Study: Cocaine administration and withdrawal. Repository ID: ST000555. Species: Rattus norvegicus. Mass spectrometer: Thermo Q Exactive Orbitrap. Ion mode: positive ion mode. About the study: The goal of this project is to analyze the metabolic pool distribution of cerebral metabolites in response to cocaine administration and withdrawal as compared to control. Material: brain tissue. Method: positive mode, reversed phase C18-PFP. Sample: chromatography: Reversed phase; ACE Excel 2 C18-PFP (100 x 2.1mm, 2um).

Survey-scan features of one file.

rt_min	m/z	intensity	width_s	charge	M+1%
0.51	154.8	1.2e5	4	-	-
0.52	146.2	8.0e5	4	-	-
0.54	136.9	6.7e5	4	-	-
0.54	149.0	1.5e5	4	-	-
0.54	123.0	8.1e6	3	1	13
0.54	150.9	4.1e6	3	1	16
0.54	220.9	4.4e5	3	1	19
0.54	164.9	3.5e5	4	-	-
0.54	178.9	2.5e5	3	-	-
0.54	138.2	2.3e5	4	-	-
0.54	119.2	1.9e5	3	-	-
0.54	121.1	1.2e5	3	-	-
0.54	246.9	1.2e5	4	-	-
0.55	218.8	1.4e6	3	1	26
0.55	105.1	1.3e6	3	1	14
0.55	103.3	5.3e5	3	-	-
0.55	139.0	4.5e5	3	1	5
0.55	133.0	4.2e5	4	1	15
0.55	166.2	2.9e5	3	-	-
0.55	89.3	1.8e5	4	-	-
0.55	234.8	1.5e5	4	-	-
0.55	304.6	1.3e5	3	1	34
0.56	166.9	5.0e5	4	-	-
0.56	232.9	1.4e5	4	-	-
0.57	147.2	3.9e6	2	1	8
0.61	107.1	4.5e5	3	-	-
0.61	185.1	2.5e5	3	-	-
0.61	274.9	2.3e5	2	-	-
0.61	494.7	1.4e5	2	1	19
0.61	326.8	1.2e5	2	-	-
0.61	426.8	1.2e5	2	-	-
0.61	562.7	1.1e5	2	1	27
0.61	168.9	5.9e5	3	-	-
0.61	191.0	4.7e5	3	-	-
0.61	207.1	3.1e5	3	-	-
0.61	342.8	1.7e5	2	-	-
0.61	290.9	1.6e5	2	-	-
0.61	358.9	1.5e5	2	-	-
0.61	510.7	1.2e5	2	1	30
0.62	194.1	3.2e5	3	-	-
0.62	189.2	1.4e5	3	-	-
0.62	213.2	3.6e5	1	-	-
0.62	178.2	1.3e5	3	-	-
0.63	175.2	7.2e6	1	1	8
0.63	156.2	1.5e6	3	1	7
0.63	128.2	2.6e5	1	-	-
0.63	266.2	2.0e5	2	1	18
0.63	348.9	1.3e5	2	-	-
0.64	104.2	1.8e7	2	1	6
0.64	224.1	3.1e5	2	1	10
0.64	151.1	2.1e5	2	-	-
0.64	133.2	1.1e5	2	-	-
0.65	90.1	2.5e7	2	1	3
0.65	147.2	1.9e6	2	-	-
0.65	184.1	1.6e6	2	1	7
0.65	178.9	6.0e5	2	-	-
0.65	216.1	5.3e5	2	1	7
0.65	215.1	2.8e5	2	-	-
0.65	134.2	1.5e5	3	-	-
0.66	277.0	8.4e5	2	1	7
0.66	208.9	1.1e5	2	-	-
0.66	162.2	4.5e6	2	1	10
0.66	258.2	4.1e6	3	1	11
0.66	120.1	2.4e6	2	-	-
0.66	270.0	3.9e5	2	1	12
0.66	306.9	2.7e5	2	1	10
0.66	132.2	2.6e5	2	-	-
0.67	148.1	8.5e6	2	1	6
0.67	299.9	1.8e5	2	-	-
0.67	291.1	1.7e5	2	1	17
0.67	276.3	1.4e5	3	-	-
0.67	333.5	1.2e5	2	-	-
0.67	294.8	1.2e5	4	-	-
0.67	198.2	6.9e5	3	1	10
0.67	334.7	5.5e5	2	1	14
0.67	327.7	3.0e5	2	1	20
0.67	207.9	2.3e5	2	-	-
0.67	265.1	1.3e5	1	-	-
0.68	121.2	4.9e5	2	1	8
0.68	252.1	3.7e5	2	1	15
0.68	356.9	1.5e5	2	-	-
0.69	166.1	1.7e6	2	1	7
0.69	170.1	5.2e5	3	1	14
0.69	169.2	5.0e5	3	-	-
0.69	349.9	2.0e5	2	1	21
0.69	367.7	1.2e5	2	1	22
0.69	248.1	1.2e5	2	1	28
0.69	374.8	1.1e5	2	1	18
0.69	286.0	1.2e6	2	1	9
0.69	278.9	8.4e5	2	1	10
0.69	118.2	6.8e5	2	-	-
0.69	285.2	2.7e5	2	-	-
0.69	205.2	2.3e5	3	1	22
0.69	465.7	1.7e5	2	1	22
0.69	188.0	1.3e5	4	-	-
0.69	181.0	1.3e5	4	-	-
0.69	472.8	1.2e5	2	1	25
0.70	197.0	1.2e5	3	-	-
0.71	146.2	4.1e5	2	-	-
0.71	153.0	2.4e5	2	-	-
0.71	282.1	2.1e5	2	-	-
0.71	538.6	1.4e5	2	1	16
0.71	191.0	1.1e6	2	1	4
0.71	440.9	9.5e5	2	1	13
0.71	99.1	4.2e5	3	-	-
0.71	173.1	2.7e5	3	-	-
0.71	127.2	2.5e5	1	1	11
0.71	310.1	2.4e5	2	1	11
0.71	175.2	1.3e5	2	-	-
0.72	93.1	9.8e6	9	1	3
0.72	111.1	1.2e6	9	1	4
0.72	104.2	1.2e6	2	1	6
0.72	110.3	7.8e5	12	-	-
0.72	782.7	6.8e5	2	1	29
0.72	185.0	6.2e5	3	-	-
0.72	684.8	5.4e5	2	1	28
0.72	360.0	2.4e5	4	1	17
0.72	324.9	2.2e5	2	1	16
0.72	222.0	1.9e5	5	-	-
0.72	514.8	1.9e5	2	1	26
0.72	684.3	1.7e5	1	-	-
0.72	342.8	1.4e5	2	-	-
0.72	782.0	1.4e5	2	-	-
0.73	157.2	7.6e5	2	1	8
0.73	203.2	5.9e5	2	1	15
0.73	701.8	1.2e5	3	1	30
0.74	116.1	3.8e7	2	1	5
0.74	230.9	9.0e5	2	1	13
0.74	207.8	4.3e5	2	1	11
0.74	457.8	3.3e5	3	1	17
0.74	207.2	1.2e5	2	-	-
0.74	176.0	1.1e5	3	-	-
0.74	213.9	1.1e5	3	-	-
0.78	352.9	2.6e5	2	1	11
0.79	272.0	4.2e5	2	1	11
0.79	508.8	2.6e5	2	1	21
0.79	198.1	2.5e5	3	1	17
0.80	758.8	2.3e5	2	1	23
0.80	175.2	1.1e6	3	-	-
0.80	124.9	4.3e5	14	-	-
0.80	602.8	3.0e5	5	1	21
0.82	504.7	3.6e5	3	1	19
0.82	486.7	2.5e5	3	1	25
0.82	168.2	1.4e5	3	-	-
0.82	522.0	4.7e5	3	1	23
0.83	176.2	8.5e5	2	1	8
0.83	306.1	1.3e5	2	1	16
0.84	255.0	1.4e6	2	1	14
0.86	150.1	1.1e6	2	1	12
0.87	135.1	1.4e5	3	-	-
0.88	228.1	4.3e5	2	1	12
0.89	666.2	1.7e5	2	-	-
0.89	764.7	1.1e5	3	1	26
0.90	666.8	5.7e5	2	1	26
0.90	683.9	3.6e5	2	1	27
0.90	278.1	8.3e5	3	1	15
0.90	160.2	3.5e5	2	1	13
0.90	219.2	1.9e5	2	1	16
0.92	136.1	1.5e5	2	-	-
0.93	257.1	1.6e5	2	1	16
0.93	174.1	4.7e5	2	1	11
0.95	207.0	1.2e5	2	1	24
0.95	118.1	5.9e7	2	1	3
0.95	234.9	1.8e6	2	1	9
0.95	784.0	7.9e5	2	1	33
0.95	209.8	3.4e5	3	1	10
0.96	234.2	3.5e5	2	-	-
0.96	360.6	1.3e5	2	1	15
0.97	146.1	8.8e5	2	1	8
0.97	244.0	4.5e5	2	1	14
0.97	486.9	1.4e5	2	1	29
1.00	219.1	1.7e5	3	1	17
1.01	130.2	8.5e5	2	1	9
1.01	217.1	2.3e5	3	1	14
1.02	113.1	7.3e5	2	-	-
1.02	104.2	3.1e5	3	-	-
1.02	847.0	1.4e5	4	-	-
1.03	189.2	2.3e5	2	1	15
1.03	245.0	2.1e5	2	1	13
1.04	324.0	1.9e5	2	1	13
1.04	828.9	7.7e5	4	1	34
1.04	846.0	4.4e5	4	-	-
1.04	828.2	1.6e5	3	-	-
1.06	256.2	1.3e5	2	1	15
1.06	998.0	1.8e5	2	1	43
1.07	170.1	7.4e6	2	1	9
1.08	130.2	2.3e5	2	-	-
1.08	185.0	2.1e5	3	-	-
1.08	91.2	2.0e5	3	-	-
1.09	169.1	1.3e6	2	-	-
1.09	336.8	5.1e5	2	1	16
1.09	504.4	3.4e5	2	1	24
1.09	503.9	1.7e5	2	-	-
1.09	671.8	1.5e5	3	-	-
1.10	124.1	1.3e6	2	-	-
1.10	655.9	1.1e5	2	-	-
1.11	153.1	2.2e7	2	1	6
1.11	304.8	2.1e5	1	1	8
1.11	488.6	1.8e5	3	-	-
1.11	301.8	1.4e5	1	1	18
